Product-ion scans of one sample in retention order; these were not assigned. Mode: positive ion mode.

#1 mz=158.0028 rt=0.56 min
# M/Z,norm. int.
78.9974,218
97.0078,361
106.9920,959
125.0023,999
158.0024,37

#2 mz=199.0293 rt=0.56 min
# M/Z,norm. int.
78.9975,59
97.0079,162
106.9922,576
125.0025,999
158.0026,615
176.0132,338

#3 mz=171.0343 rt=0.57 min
# M/Z,norm. int.
78.9976,131
88.9530,73
97.0079,595
102.0133,41
120.0237,392
130.0080,570
148.0183,999

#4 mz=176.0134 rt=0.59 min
# M/Z,norm. int.
78.9974,64
97.0078,227
106.9920,498
125.0023,999
148.0180,39
158.0024,301
176.0129,160

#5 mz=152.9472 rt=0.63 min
# M/Z,norm. int.
78.9978,36
84.0120,92
88.9908,109
97.0081,148
102.0224,444
106.9924,47
107.0012,202
107.0862,34
112.0066,116
120.0328,144
125.0026,101
125.0117,41
130.0169,999
148.0271,150

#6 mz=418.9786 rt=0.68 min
# M/Z,norm. int.
80.9485,60
86.0970,41
118.0866,63
164.9207,59
239.1756,156
361.0201,999
379.0308,34
418.9781,132

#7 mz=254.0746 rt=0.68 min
# M/Z,norm. int.
82.0382,134
195.0264,999
254.0747,354

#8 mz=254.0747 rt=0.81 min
# M/Z,norm. int.
82.0382,145
195.0265,999
254.0748,337

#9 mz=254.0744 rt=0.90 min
# M/Z,norm. int.
82.0382,147
195.0265,999
207.0653,37
254.0748,358

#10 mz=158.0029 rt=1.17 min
# M/Z,norm. int.
78.9977,107
97.0081,372
102.0918,120
106.9924,496
125.0027,999

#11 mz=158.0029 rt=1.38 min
# M/Z,norm. int.
78.9977,96
97.0081,374
102.0918,160
106.9924,525
111.9686,34
125.0027,999

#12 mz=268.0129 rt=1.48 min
# M/Z,norm. int.
84.9603,64
136.0619,182
152.0568,195
152.9862,45
155.0017,90
173.0121,141
180.9808,94
198.9916,511
208.9759,56
217.0021,999
222.0440,36
226.9864,640
235.0125,301
244.9966,164

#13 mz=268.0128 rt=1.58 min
# M/Z,norm. int.
84.9604,59
136.0620,141
152.0568,209
155.0015,84
173.0121,118
180.9805,83
198.9914,502
208.9751,71
217.0020,999
222.0449,31
226.9863,559
235.0123,316
244.9970,161

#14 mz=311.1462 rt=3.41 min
# M/Z,norm. int.
123.1171,83
249.1070,999
311.1461,734

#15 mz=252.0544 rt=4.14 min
# M/Z,norm. int.
80.9484,41
104.1075,53
151.0069,39
157.0181,40
167.0378,36
169.0176,72
185.0485,77
203.0589,51
211.0274,197
219.9710,84
220.9607,44
228.9763,57
229.0384,999
247.0495,207

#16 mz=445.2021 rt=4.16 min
# M/Z,norm. int.
86.0969,31
261.1073,400
293.1330,206
321.1282,388
353.1544,999
383.1655,143
385.1807,392
415.1922,70

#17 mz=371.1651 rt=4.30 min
# M/Z,norm. int.
185.0546,971
217.0801,52
247.0912,999
261.1063,62
309.1280,370
371.1670,91

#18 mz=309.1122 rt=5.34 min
# M/Z,norm. int.
117.0913,82
227.0590,258
245.0696,999
263.0802,504
268.0857,55

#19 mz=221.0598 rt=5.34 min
# M/Z,norm. int.
90.9772,110
95.0861,30
105.0704,39
123.0808,60
157.0174,187
161.0964,50
174.9857,39
175.0278,999
175.1116,49
193.0386,295
198.0440,65
203.1063,43

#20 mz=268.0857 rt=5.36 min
# M/Z,norm. int.
136.0619,37
171.0327,50
189.0440,35
209.0488,50
227.0591,451
245.0698,999
263.0804,374
268.0850,52

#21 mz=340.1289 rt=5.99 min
# M/Z,norm. int.
317.1129,999
335.1231,174
340.1282,243

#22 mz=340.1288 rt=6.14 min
# M/Z,norm. int.
317.1129,999
335.1233,196
340.1286,243

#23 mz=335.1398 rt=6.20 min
# M/Z,norm. int.
179.1042,765
215.1275,94
313.3173,29
335.1406,999

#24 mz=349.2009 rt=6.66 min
# M/Z,norm. int.
79.0549,150
81.0705,879
105.0703,188
109.0651,969
109.1015,604
133.0650,209
151.0752,238
161.0596,999
161.0956,166
177.0910,188
179.0701,294
313.1779,189
331.1898,374
349.1995,586

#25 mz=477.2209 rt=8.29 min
# M/Z,norm. int.
181.0581,175
250.1779,189
263.0892,72
313.3344,32
365.0946,37
405.1270,162
420.1495,86
421.1582,999
477.2199,666

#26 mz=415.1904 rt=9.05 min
# M/Z,norm. int.
239.0226,184
257.0331,127
289.1471,54
291.1264,135
295.0852,341
307.1579,469
313.0957,331
321.1371,160
325.1686,83
333.1364,55
339.1478,121
351.1478,999
369.1585,768
374.1638,179

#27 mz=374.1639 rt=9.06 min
# M/Z,norm. int.
239.0228,318
257.0331,235
291.1268,316
295.0854,489
307.1582,737
313.0958,418
321.1377,229
325.1693,138
333.0650,99
333.1710,101
339.1484,184
351.1480,999
369.1585,721
374.1619,127

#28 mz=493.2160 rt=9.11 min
# M/Z,norm. int.
181.0584,129
391.1475,999
493.2155,526

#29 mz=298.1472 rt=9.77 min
# M/Z,norm. int.
81.0705,173
83.0862,32
95.0860,34
121.1015,33
123.1171,999
124.1204,58
141.1275,788
142.1310,42
262.1262,41
280.1357,138
298.1455,533

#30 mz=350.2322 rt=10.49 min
# M/Z,norm. int.
81.0705,196
95.0864,142
134.0602,999
160.0757,547
162.0911,476
176.1067,309
190.1228,365
191.1306,177
204.1391,152
261.1850,410
276.1959,968
304.1908,231
332.2221,673
350.2359,876

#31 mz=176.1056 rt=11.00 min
# M/Z,norm. int.
82.0531,87
93.0452,43
94.0530,123
95.0608,46
108.0686,38
134.0714,450
135.0791,999
136.0744,32
153.0896,60
176.1058,488

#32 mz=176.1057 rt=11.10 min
# M/Z,norm. int.
82.0531,83
93.0451,40
94.0529,121
95.0608,44
108.0685,45
134.0713,447
135.0790,999
153.0895,55
176.1056,447

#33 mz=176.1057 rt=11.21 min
# M/Z,norm. int.
82.0531,88
93.0451,41
94.0530,122
95.0608,45
108.0685,44
134.0713,436
135.0790,999
153.0895,56
176.1056,451

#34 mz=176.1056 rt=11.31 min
# M/Z,norm. int.
82.0531,83
93.0451,37
94.0529,114
95.0607,40
108.0684,43
134.0712,422
135.0790,999
153.0895,58
176.1055,461

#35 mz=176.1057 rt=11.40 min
# M/Z,norm. int.
82.0531,92
93.0451,42
94.0529,121
95.0607,49
108.0685,46
134.0713,425
135.0790,999
153.0895,56
176.1056,463

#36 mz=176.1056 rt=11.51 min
# M/Z,norm. int.
82.0531,89
93.0451,42
94.0530,123
95.0608,47
108.0685,46
134.0713,434
135.0790,999
153.0895,53
176.1056,460

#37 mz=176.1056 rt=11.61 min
# M/Z,norm. int.
82.0530,88
93.0451,40
94.0529,115
95.0607,44
108.0685,43
134.0712,424
135.0789,999
153.0895,59
176.1055,479

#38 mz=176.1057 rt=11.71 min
# M/Z,norm. int.
82.0531,87
93.0452,41
94.0529,116
95.0608,43
108.0685,47
134.0713,433
135.0790,999
153.0895,56
176.1056,458

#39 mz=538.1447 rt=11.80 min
# M/Z,norm. int.
91.0579,44
149.0450,39
167.0555,90
223.0637,719
225.0429,440
227.0220,74
281.0507,100
282.2785,141
283.0298,39
297.0820,51
299.0617,999
344.9761,40
418.9954,57
503.1076,39

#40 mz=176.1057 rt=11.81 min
# M/Z,norm. int.
82.0530,79
93.0451,40
94.0529,109
95.0607,41
108.0684,44
134.0712,431
135.0789,999
153.0894,56
176.1055,454

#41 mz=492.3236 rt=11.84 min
# M/Z,norm. int.
265.0623,488
335.1405,528
405.2188,999
475.2964,285

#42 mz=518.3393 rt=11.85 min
# M/Z,norm. int.
89.0603,43
249.0673,113
265.0623,225
305.1299,345
335.1406,237
361.1925,999
362.1964,34
363.1986,34
405.2189,511
407.2254,37
417.2552,507
421.3522,41
473.3177,460
475.2954,165

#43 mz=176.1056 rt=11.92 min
# M/Z,norm. int.
82.0530,83
93.0451,44
94.0529,120
95.0607,45
108.0685,44
134.0713,436
135.0790,999
153.0895,55
176.1055,458

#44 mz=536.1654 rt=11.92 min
# M/Z,norm. int.
91.0579,108
149.0449,132
167.0554,290
223.0636,39
225.0428,48
239.0948,76
281.0507,115
283.0303,67
299.0616,999
344.9763,151
359.0283,90
415.0365,116
503.1073,39

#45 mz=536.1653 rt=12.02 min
# M/Z,norm. int.
91.0579,101
149.0449,125
167.0555,269
223.0637,39
225.0428,42
239.0948,73
281.0506,112
283.0302,54
299.0616,999
344.9762,143
359.0284,88
415.0367,125
503.1077,42

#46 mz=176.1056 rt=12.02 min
# M/Z,norm. int.
82.0531,89
93.0451,43
94.0529,128
95.0607,48
108.0685,48
134.0713,462
135.0790,999
153.0895,55
176.1056,450

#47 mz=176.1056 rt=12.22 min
# M/Z,norm. int.
82.0530,74
93.0451,42
94.0529,126
95.0607,40
108.0684,46
134.0712,453
135.0789,999
153.0894,50
176.1055,434

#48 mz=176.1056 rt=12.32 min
# M/Z,norm. int.
82.0531,84
93.0452,42
94.0529,115
95.0608,45
108.0685,43
134.0713,431
135.0790,999
153.0895,58
176.1056,455

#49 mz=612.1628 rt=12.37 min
# M/Z,norm. int.
91.0579,121
223.0635,360
225.0428,327
227.0223,55
281.0508,103
283.0302,56
285.0095,173
297.0823,140
299.0616,999
355.0698,548
371.1013,35
373.0808,59

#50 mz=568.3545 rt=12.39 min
# M/Z,norm. int.
327.0778,300
397.1562,249
467.2344,290
537.3128,999

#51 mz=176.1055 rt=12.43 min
# M/Z,norm. int.
82.0530,92
93.0451,44
94.0529,125
95.0607,49
108.0684,49
134.0712,446
135.0789,999
153.0894,56
176.1055,447

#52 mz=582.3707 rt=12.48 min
# M/Z,norm. int.
95.0860,45
97.0654,38
109.1018,41
123.0808,35
247.2421,38
281.2958,57
282.2791,407
299.3055,44
327.0782,386
397.1566,331
467.2347,359
537.3132,999
537.5344,45
539.3187,44

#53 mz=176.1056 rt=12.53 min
# M/Z,norm. int.
82.0531,83
93.0451,42
94.0529,128
95.0607,43
108.0685,49
134.0713,441
135.0790,999
153.0895,57
176.1056,449

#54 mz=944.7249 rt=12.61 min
# M/Z,norm. int.
327.0778,322
397.1561,333
467.2343,438
537.3127,999
607.3908,388

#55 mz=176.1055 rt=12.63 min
# M/Z,norm. int.
82.0530,84
93.0451,41
94.0529,123
95.0607,42
108.0684,46
134.0712,454
135.0789,999
153.0894,56
176.1055,450

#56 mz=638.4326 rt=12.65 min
# M/Z,norm. int.
327.0779,319
397.1565,322
467.2348,380
537.3129,999
607.3911,470

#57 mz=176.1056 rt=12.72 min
# M/Z,norm. int.
82.0530,87
93.0451,41
94.0529,119
95.0607,42
108.0684,46
134.0712,440
135.0789,999
153.0894,54
176.1055,456

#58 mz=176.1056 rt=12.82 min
# M/Z,norm. int.
82.0530,88
93.0451,43
94.0529,125
95.0607,45
108.0684,48
134.0712,458
135.0789,999
153.0894,54
176.1055,442

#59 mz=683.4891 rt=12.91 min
# M/Z,norm. int.
173.1322,290
384.1444,185
385.1470,266
440.2068,267
441.2094,538
442.2128,406
496.2690,322
497.2723,999
498.2751,997
553.3352,426
554.3385,664
609.3987,269
610.4013,975
666.4641,750

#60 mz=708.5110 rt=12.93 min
# M/Z,norm. int.
227.2004,33
327.0777,105
383.1404,292
439.2032,540
440.2063,31
495.2657,999
496.2691,57
497.2719,63
551.3284,508
553.3352,39
607.3910,557
609.3970,47
663.4533,436
665.4603,39

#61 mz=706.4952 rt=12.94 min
# M/Z,norm. int.
327.0776,119
383.1405,303
439.2031,556
495.2657,999
551.3284,513
607.3908,559
663.4534,387

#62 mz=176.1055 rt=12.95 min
# M/Z,norm. int.
82.0530,82
93.0451,43
94.0529,119
95.0607,46
108.0684,47
134.0712,443
135.0789,999
153.0894,55
176.1055,449

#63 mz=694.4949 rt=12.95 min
# M/Z,norm. int.
327.0778,86
383.1406,241
439.2032,502
495.2659,999
551.3286,496
607.3912,492
663.4537,390

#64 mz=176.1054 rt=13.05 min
# M/Z,norm. int.
82.0530,89
93.0451,42
94.0529,130
95.0607,44
108.0684,47
134.0712,446
135.0789,999
153.0895,55
176.1055,441

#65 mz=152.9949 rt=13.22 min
# M/Z,norm. int.
79.9972,77
88.0048,101
88.9529,149
89.0025,999
98.0077,316
100.0146,186
101.0114,151
111.9687,827
112.0182,428
117.9598,245
129.9790,297
135.9702,148
140.9756,114
152.9951,58

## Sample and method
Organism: Pseudo-nitzschia pungens
Instrument: Q Exactive
Preparation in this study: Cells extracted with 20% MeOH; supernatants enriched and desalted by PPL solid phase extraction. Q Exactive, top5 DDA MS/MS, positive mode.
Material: cell extract
Method: Q Exactive, positive mode, top5 DDA
Extract: 20% methanol
Data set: Pseudonitzschia Cell Extracts 191228
Repository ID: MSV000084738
